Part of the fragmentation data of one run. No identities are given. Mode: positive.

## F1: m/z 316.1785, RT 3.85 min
207.053 100.0
277.094 93.1
293.138 81.2
251.079 80.1
161.064 73.9
233.067 67.6
181.033 64.7
174.071 58.2
163.026 57.8
196.082 56.9

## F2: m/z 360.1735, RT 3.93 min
360.174 100.0
129.102 53.6
305.157 51.2
331.173 50.6
335.658 50.6
110.072 48.8
259.119 48.8

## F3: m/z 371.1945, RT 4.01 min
89.059 100.0
133.086 60.1
305.149 44.8
87.043 37.4

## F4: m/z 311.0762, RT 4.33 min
156.075 100.0
156.009 40.4
108.043 34.8
311.076 20.6
92.049 16.6
245.099 12.1
154.059 11.3
155.066 8.1
218.019 8.0
173.056 7.9

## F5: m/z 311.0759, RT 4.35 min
156.074 100.0
156.009 38.6
108.043 37.2
92.049 20.2
311.076 14.5
154.058 12.4
245.099 10.8
173.056 7.4
218.020 7.3
155.066 7.0

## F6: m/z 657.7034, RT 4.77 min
133.082 100.0
89.058 60.6
177.107 31.3
525.276 26.4
481.250 18.5
569.299 16.1
613.328 15.2
393.198 13.9
349.176 12.6
131.066 12.1

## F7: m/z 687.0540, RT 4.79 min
133.082 100.0
89.058 63.0
177.108 43.2
481.252 24.4
569.299 23.7
525.273 21.0
613.321 20.9
87.042 19.2
137.056 14.1
657.351 13.9

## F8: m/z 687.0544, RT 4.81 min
133.082 100.0
89.059 80.3
177.109 41.7
613.328 26.6
569.302 26.3
525.276 23.6
481.250 22.3
87.041 21.4
393.202 18.8
657.347 14.7

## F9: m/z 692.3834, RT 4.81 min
133.083 100.0
89.059 76.8
393.198 46.3
525.277 45.8
569.299 44.3
177.107 43.4
613.330 36.7
481.250 26.9
349.174 26.3
437.226 26.3

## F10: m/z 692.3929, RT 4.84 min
133.082 100.0
177.108 60.3
525.276 52.2
569.300 48.4
89.059 41.3
481.252 31.1
613.325 28.0
437.226 25.4
393.202 24.7
349.174 20.3

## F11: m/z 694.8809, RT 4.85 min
133.082 100.0
89.058 57.1
177.109 41.2
613.331 27.6
569.296 24.2
481.251 24.0
437.228 23.6
525.275 22.9
657.346 15.7
349.172 15.6

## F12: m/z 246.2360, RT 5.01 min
246.238 100.0
228.227 22.9
88.074 14.8
106.082 5.0
102.091 3.1

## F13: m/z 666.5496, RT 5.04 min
622.013 100.0
623.022 12.7
133.084 11.3
143.115 6.1
86.096 3.2
110.063 3.1
177.105 3.1
89.058 2.9

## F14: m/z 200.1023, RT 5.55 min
109.050 100.0
200.102 34.8
108.043 18.2
106.063 17.8
107.067 12.0
185.078 9.3
110.055 5.1

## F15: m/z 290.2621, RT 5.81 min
242.243 100.0
290.263 39.9
243.246 13.6
88.076 12.8
118.084 10.6
272.246 5.5

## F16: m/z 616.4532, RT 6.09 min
539.996 100.0
477.981 35.7
455.980 29.8
558.008 19.3
475.982 18.4
117.087 14.2
175.127 12.2
393.967 12.0
233.172 11.9
351.961 10.3

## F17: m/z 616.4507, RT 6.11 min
539.998 100.0
558.006 44.5
455.978 32.7
477.980 30.0
475.986 19.0
393.963 18.8
415.960 18.8
175.129 17.6
117.087 13.9
413.972 12.8

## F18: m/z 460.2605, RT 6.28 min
119.084 100.0
135.078 51.1
107.083 15.7
120.086 11.0
129.053 5.9
281.132 5.3
147.060 4.9
136.080 4.2
415.200 3.0

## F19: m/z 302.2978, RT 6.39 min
302.300 100.0
284.289 19.6
88.075 7.2
106.085 7.2
258.276 4.6

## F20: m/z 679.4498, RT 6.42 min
679.446 100.0
622.016 3.8

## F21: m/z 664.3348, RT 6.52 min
361.267 100.0
622.017 72.0
362.267 30.1
220.033 13.1
188.088 9.9
269.223 6.0
623.020 5.6
203.174 5.4
268.054 5.2
121.099 4.9

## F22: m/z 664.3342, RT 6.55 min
622.019 100.0
361.265 55.6
362.274 14.0
220.032 12.6
623.020 7.3
188.087 6.8
286.986 6.5
485.198 5.8
131.084 5.1
135.115 5.1

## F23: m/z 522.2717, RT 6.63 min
337.267 100.0
338.271 27.8
173.017 15.1
350.262 12.9
184.070 10.2
98.982 8.9
263.233 8.6
155.007 8.5
88.038 6.2
245.218 4.9

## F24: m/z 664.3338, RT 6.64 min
622.017 100.0
361.268 41.1
188.088 32.6
580.295 24.6
581.297 16.5
362.272 10.3
337.268 9.3
623.017 8.5
140.065 8.2
562.278 8.2

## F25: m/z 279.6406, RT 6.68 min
184.069 100.0
124.997 60.2
104.105 26.6
240.096 25.1
198.962 19.8
216.974 19.6
154.937 18.7
86.096 17.7
181.022 16.9
146.993 16.3

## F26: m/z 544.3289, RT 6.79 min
184.069 100.0
544.328 25.4
104.105 23.9
483.238 16.8
185.072 6.0
124.997 4.9
526.319 4.6
86.096 4.0
484.242 3.8
258.105 3.4

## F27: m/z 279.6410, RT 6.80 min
184.069 100.0
136.929 46.8
198.963 44.5
104.105 36.8
124.999 30.6
130.998 28.1
216.975 27.0
149.009 25.9
172.949 25.0
133.062 23.4

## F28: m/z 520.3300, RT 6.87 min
184.070 100.0
339.284 34.5
313.268 20.6
146.978 18.1
520.332 15.9
104.105 14.7
459.238 9.8
124.996 7.9
185.071 7.8
314.273 6.8

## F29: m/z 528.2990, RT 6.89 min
387.282 100.0
388.287 30.3
356.288 23.5
119.084 9.3
131.084 7.8
389.289 7.2
173.016 6.8
133.099 6.7
121.098 6.5
357.293 6.5

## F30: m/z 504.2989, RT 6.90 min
363.284 100.0
104.106 32.1
184.070 29.7
364.286 25.5
332.290 7.5
129.051 7.3
361.268 6.7
135.112 6.6
121.098 6.1
271.238 6.1

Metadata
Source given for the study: food metagenome
Acquired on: maXis
Extract: ethanol-water
Material: food
Method: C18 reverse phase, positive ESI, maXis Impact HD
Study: GFOP - Food - Plate1-26;28
Keywords: Food, Global FoodOmics, GFOP, Beverage
Accession: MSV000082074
